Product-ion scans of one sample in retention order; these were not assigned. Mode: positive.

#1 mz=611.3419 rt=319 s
strong (>30%): 611.340
medium (5-30%): 609.361 609.346 609.315 579.315 502.226 386.241 365.727 341.137 337.110 312.187 249.103 231.140 139.049

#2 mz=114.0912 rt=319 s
strong (>30%): 114.091
medium (5-30%): 114.066

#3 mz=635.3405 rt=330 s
strong (>30%): 635.340 249.110
medium (5-30%): 633.391 633.332 597.344 460.223 375.669 338.131 323.151 317.172 245.115 221.126 177.093 128.078

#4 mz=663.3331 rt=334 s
strong (>30%): 663.334
medium (5-30%): 661.433 661.370 645.426 563.304 478.228 475.227 439.223 375.244 327.115 280.171 265.219 153.156 145.099

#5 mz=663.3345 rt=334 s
strong (>30%): 663.335
medium (5-30%): 661.364 643.367 626.417 616.427 475.226 455.204 437.210 411.195 377.226 276.159 249.104 202.016 107.085

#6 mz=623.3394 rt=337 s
strong (>30%): 623.340
medium (5-30%): 621.367 612.310 609.374 591.345 418.235 411.284 397.214 357.155 337.212 307.145 215.129 101.058 95.052

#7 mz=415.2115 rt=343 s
strong (>30%): 404.220 281.142 153.134 133.067
medium (5-30%): 415.216 373.192 372.163 316.705 245.127 227.164 227.065 169.050 152.071 104.108

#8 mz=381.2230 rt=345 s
strong (>30%): 381.225
medium (5-30%): 379.273 379.229 363.322 265.159 254.248 247.238 225.122 219.153 211.170 202.133 177.051 167.114 115.111

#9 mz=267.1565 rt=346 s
strong (>30%): 267.156 251.199
medium (5-30%): 255.073 250.233 249.314 249.152 225.080 211.114 165.124 123.109 108.913

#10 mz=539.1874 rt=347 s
strong (>30%): 539.188
medium (5-30%): 537.299 522.342 398.179 385.713 385.225 355.047 345.102 307.131 289.145 254.154 249.150 97.100 93.069

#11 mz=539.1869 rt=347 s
strong (>30%): 539.186
medium (5-30%): 537.336 532.278 367.224 279.268 249.103 247.098 243.169 165.136 149.060 119.080
weak (<5%): 525.353 524.354 175.165

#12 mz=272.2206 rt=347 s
strong (>30%): 272.218 253.113 235.204 191.091 119.085 90.055
medium (5-30%): 225.142 218.121 217.195 202.851 161.123 157.121 143.107 137.097

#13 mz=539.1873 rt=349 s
strong (>30%): 539.189 270.231 219.173 202.155
medium (5-30%): 537.345 267.152 229.040 228.158 181.079 173.129 149.995 133.107 111.083 97.100

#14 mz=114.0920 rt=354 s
strong (>30%): 114.090
medium (5-30%): 96.078

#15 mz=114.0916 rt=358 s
strong (>30%): 114.092
medium (5-30%): 96.080

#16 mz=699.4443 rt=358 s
strong (>30%): 699.445
medium (5-30%): 697.420 697.363 696.565 696.423 689.828 681.436 681.367 511.277 437.271 265.164 231.128 216.103 176.100

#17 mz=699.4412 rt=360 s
strong (>30%): 699.446
medium (5-30%): 697.457 697.404 680.399 669.427 660.379 646.447 599.395 493.337 474.266 361.293 218.090 208.988 189.014

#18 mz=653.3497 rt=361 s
strong (>30%): 653.351 651.381 184.074
medium (5-30%): 644.883 469.330 409.723 367.239 284.216 271.168 253.108 209.113 202.076 137.060 111.114

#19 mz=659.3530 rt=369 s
strong (>30%): 365.135
medium (5-30%): 657.382 641.433 471.364 471.312 467.315 453.333 366.137 257.148 239.178 217.117 207.134 193.082 153.097

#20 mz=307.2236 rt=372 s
strong (>30%): 307.223
medium (5-30%): 297.172 291.245 271.142 267.159 222.942 203.130 193.085 177.164 151.110 133.063 123.119 101.064 99.080

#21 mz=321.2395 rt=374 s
strong (>30%): 321.241 319.227 303.182 199.156
medium (5-30%): 319.158 305.249 283.260 259.077 258.030 221.109 189.162 151.071 148.123 133.098

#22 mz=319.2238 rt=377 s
strong (>30%): 319.223
medium (5-30%): 303.232 302.146 289.084 283.226 265.258 257.148 253.253 245.009 175.047 149.138 141.130 132.980 109.068

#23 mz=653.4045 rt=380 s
strong (>30%): 653.403 184.072 173.134
medium (5-30%): 650.445 566.342 544.360 503.914 449.308 315.185 265.140 255.180 237.142 177.111 153.094

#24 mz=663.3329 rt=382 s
strong (>30%): 663.337
medium (5-30%): 661.435 583.450 543.383 247.159
weak (<5%): 625.440 547.378 544.376 331.148 327.227 311.189 215.998 209.160 190.171

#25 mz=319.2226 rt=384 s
strong (>30%): 319.222 95.092
medium (5-30%): 301.239 301.213 285.240 273.138 247.236 235.010 170.994 163.147 111.042

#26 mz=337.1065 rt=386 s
strong (>30%): 337.102 335.262 321.209 296.327 295.163 290.175 233.236 167.067
medium (5-30%): 335.211 335.160 275.206 229.194 217.070 195.101

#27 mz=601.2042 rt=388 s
strong (>30%): 601.209 381.099
medium (5-30%): 581.365 479.167 302.275 283.240 256.137 233.079 215.144 197.015 187.154 187.132 145.102 95.085

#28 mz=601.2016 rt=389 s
strong (>30%): 601.199
medium (5-30%): 581.273 480.163 416.250 404.234 393.219 381.095 299.266 251.216 233.082 191.078 143.108 133.086 125.098

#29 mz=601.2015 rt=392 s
strong (>30%): 601.203 598.357 371.223 322.235 283.165 233.079 189.116 169.032
medium (5-30%): 401.156 287.177 227.127 183.115 175.097 161.100

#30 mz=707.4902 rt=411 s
strong (>30%): 707.490
medium (5-30%): 705.485 705.454 704.443 689.455 549.320 547.272 455.398 437.316 399.204 375.212 327.341 190.118 157.116

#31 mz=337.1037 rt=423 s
strong (>30%): 337.107 201.039
medium (5-30%): 335.187 335.156 166.999 101.060

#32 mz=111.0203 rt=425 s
strong (>30%): 109.016 104.953 100.992 100.960 98.127 97.979 92.951

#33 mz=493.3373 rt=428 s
strong (>30%): 413.320 89.062
medium (5-30%): 491.359 414.323 401.272 333.186 276.151 221.137 188.103 177.112 175.026 133.085 99.113 85.095

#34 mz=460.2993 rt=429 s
strong (>30%): 460.297
medium (5-30%): 458.357 458.322 457.783 449.304 437.249 377.215 351.196 308.241 276.135 263.144 232.128 133.087 89.058

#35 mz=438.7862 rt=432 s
strong (>30%): 438.790 436.389 430.448 428.290 427.792 419.259 307.075 223.026 219.120 175.134 169.118 151.110 107.967 89.061

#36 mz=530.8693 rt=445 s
strong (>30%): 522.360 485.933 468.105 426.762 426.244 371.175 331.191 290.743 271.204 232.134 221.138 177.115 133.088 85.104

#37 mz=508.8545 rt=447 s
strong (>30%): 506.386 501.350 500.844 500.346 427.342 395.763 337.246 287.242 276.040 221.141 219.088 201.991 166.086 89.064

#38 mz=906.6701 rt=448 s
strong (>30%): 906.671
medium (5-30%): 735.536 602.441 489.328 415.231 327.213 302.157 299.295 211.243 177.111 133.088 111.118 99.044 87.046

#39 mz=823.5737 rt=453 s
strong (>30%): 823.577
medium (5-30%): 822.013 821.541 819.392 735.526 481.379 460.314 435.163 363.188 315.179 309.131 217.038 186.077 166.050

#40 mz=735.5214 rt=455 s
strong (>30%): 735.520
medium (5-30%): 732.485 731.536 720.557 717.727 486.397 434.066 416.701 373.194 325.144 184.074 156.062 140.072 95.054

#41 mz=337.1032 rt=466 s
strong (>30%): 337.104
medium (5-30%): 335.255 335.184 295.143 220.765 174.976 157.087
weak (<5%): 212.822

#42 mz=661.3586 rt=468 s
strong (>30%): 661.356
medium (5-30%): 658.669 645.366 643.425 612.127 581.403 560.985 515.902 392.978 382.882 371.281 351.181 309.122 282.954

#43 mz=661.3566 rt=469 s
strong (>30%): 661.358
medium (5-30%): 659.457 595.480 543.414 541.411 524.629 501.107 364.205 309.123 280.268 239.242 195.062 175.134 111.081

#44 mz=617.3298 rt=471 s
strong (>30%): 617.332
medium (5-30%): 614.398 585.321 577.379 537.428 377.010 337.104 299.111 265.100 246.071 239.083 223.095 209.080 117.092

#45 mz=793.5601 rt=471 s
strong (>30%): 793.560 468.265
medium (5-30%): 727.516 694.504 693.494 530.284 476.350 453.338 392.246 327.142 249.151 243.118 184.069 89.059

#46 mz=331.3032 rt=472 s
strong (>30%): 331.303
medium (5-30%): 329.223 313.298 291.134 288.094 284.821 218.864 162.891 149.061 117.072

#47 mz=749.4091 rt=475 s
strong (>30%): 749.410
medium (5-30%): 747.516 726.990 695.492 669.500 649.474 630.478 629.472 580.681 513.330 373.173 307.970 287.145 233.083

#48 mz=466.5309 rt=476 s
strong (>30%): 466.536
medium (5-30%): 452.405 451.450 449.312 445.726 433.182 428.164 352.222 333.193 248.204 195.072 185.041 177.977 146.811

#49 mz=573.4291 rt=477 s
strong (>30%): 571.400 566.683 511.370 493.406 465.332 447.241 434.749 411.120 409.704 386.733 311.078 248.250 223.098 115.961

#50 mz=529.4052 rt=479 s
strong (>30%): 529.411
medium (5-30%): 527.393 527.352 522.985 480.448 441.245 406.328 403.839 242.153 234.181 203.178 189.998 187.108 179.118

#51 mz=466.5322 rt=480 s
strong (>30%): 466.533
medium (5-30%): 464.418 451.353 440.733 426.933 421.355 409.353 392.196 321.038 217.160 200.806
weak (<5%): 444.063

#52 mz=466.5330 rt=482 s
strong (>30%): 466.533
medium (5-30%): 464.379 464.324 449.333 431.757 421.343 405.155 383.306 281.138 242.971 242.282 212.029 196.126 117.093

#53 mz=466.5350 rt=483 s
strong (>30%): 466.536
medium (5-30%): 461.370 444.288 411.944 392.183 337.093 231.192 166.009 111.125
weak (<5%): 463.181 446.996 315.091

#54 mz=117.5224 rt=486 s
strong (>30%): 100.508

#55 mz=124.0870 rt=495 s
strong (>30%): 124.087
medium (5-30%): 93.959

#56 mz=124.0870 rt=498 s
strong (>30%): 124.088 124.036
medium (5-30%): 123.971 123.088 123.039

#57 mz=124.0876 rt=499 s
strong (>30%): 124.088
medium (5-30%): 93.960

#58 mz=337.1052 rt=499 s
strong (>30%): 337.109
medium (5-30%): 192.176 174.079 173.025

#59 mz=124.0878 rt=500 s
strong (>30%): 124.087
medium (5-30%): 83.057

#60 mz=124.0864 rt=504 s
strong (>30%): 124.087
weak (<5%): 89.023

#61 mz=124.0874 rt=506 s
strong (>30%): 124.086
medium (5-30%): 83.061

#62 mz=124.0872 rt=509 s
strong (>30%): 124.086
weak (<5%): 83.998

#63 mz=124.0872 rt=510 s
strong (>30%): 124.087
medium (5-30%): 124.122 124.038 123.969 123.090

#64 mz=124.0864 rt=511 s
strong (>30%): 124.088
medium (5-30%): 123.960 123.097

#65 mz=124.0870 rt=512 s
strong (>30%): 124.088
medium (5-30%): 83.060

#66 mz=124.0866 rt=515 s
strong (>30%): 124.087
medium (5-30%): 94.066

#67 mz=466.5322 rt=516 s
strong (>30%): 466.532
medium (5-30%): 384.263 352.799 300.787 285.102 267.165 265.141 235.013 195.099 89.061
weak (<5%): 439.840 385.306 382.337 326.107

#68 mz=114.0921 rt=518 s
strong (>30%): 114.092
medium (5-30%): 86.063

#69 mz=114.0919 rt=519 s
strong (>30%): 114.093
medium (5-30%): 96.082

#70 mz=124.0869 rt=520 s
strong (>30%): 124.088
medium (5-30%): 106.074

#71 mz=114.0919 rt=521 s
strong (>30%): 114.092
medium (5-30%): 97.066

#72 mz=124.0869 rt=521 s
strong (>30%): 124.087
medium (5-30%): 93.956

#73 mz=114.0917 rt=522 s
strong (>30%): 114.090
medium (5-30%): 114.125 113.102

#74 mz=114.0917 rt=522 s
strong (>30%): 114.092
medium (5-30%): 111.513

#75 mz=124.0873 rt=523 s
strong (>30%): 124.088
medium (5-30%): 111.915

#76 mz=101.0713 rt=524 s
strong (>30%): 101.071
medium (5-30%): 100.510

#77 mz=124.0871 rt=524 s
strong (>30%): 124.087
medium (5-30%): 124.039 123.088

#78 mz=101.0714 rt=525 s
strong (>30%): 101.071 100.513
medium (5-30%): 101.186

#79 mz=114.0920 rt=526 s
strong (>30%): 114.091
medium (5-30%): 114.074 114.013 113.111

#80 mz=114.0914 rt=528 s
strong (>30%): 114.092
medium (5-30%): 102.511

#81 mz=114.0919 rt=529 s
strong (>30%): 114.093
medium (5-30%): 114.156

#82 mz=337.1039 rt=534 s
strong (>30%): 337.103
medium (5-30%): 335.205 335.179 335.088 334.818 319.155 293.125 292.198 292.123 268.855 151.100

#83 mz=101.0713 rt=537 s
strong (>30%): 101.072 100.509

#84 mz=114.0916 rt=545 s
strong (>30%): 114.092
medium (5-30%): 113.098

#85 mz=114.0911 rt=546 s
strong (>30%): 114.092
weak (<5%): 84.989

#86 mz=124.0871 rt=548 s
strong (>30%): 124.087
weak (<5%): 95.867

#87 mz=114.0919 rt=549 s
strong (>30%): 114.093
medium (5-30%): 114.570 113.775

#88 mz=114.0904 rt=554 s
strong (>30%): 114.092
medium (5-30%): 114.133 113.903
weak (<5%): 113.073

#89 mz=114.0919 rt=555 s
strong (>30%): 114.091
medium (5-30%): 114.115

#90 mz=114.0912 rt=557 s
strong (>30%): 114.092
medium (5-30%): 96.080

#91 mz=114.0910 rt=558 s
strong (>30%): 114.092
medium (5-30%): 114.273 114.028 113.588

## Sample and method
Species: Homo sapiens
MS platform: maXis
Run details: time: Week 10; material: skin swab, upper back; method: reverse phase C18, positive ESI, Maxis Impact II; clinical group: healthy
Data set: Lululemon clothes study
Accession: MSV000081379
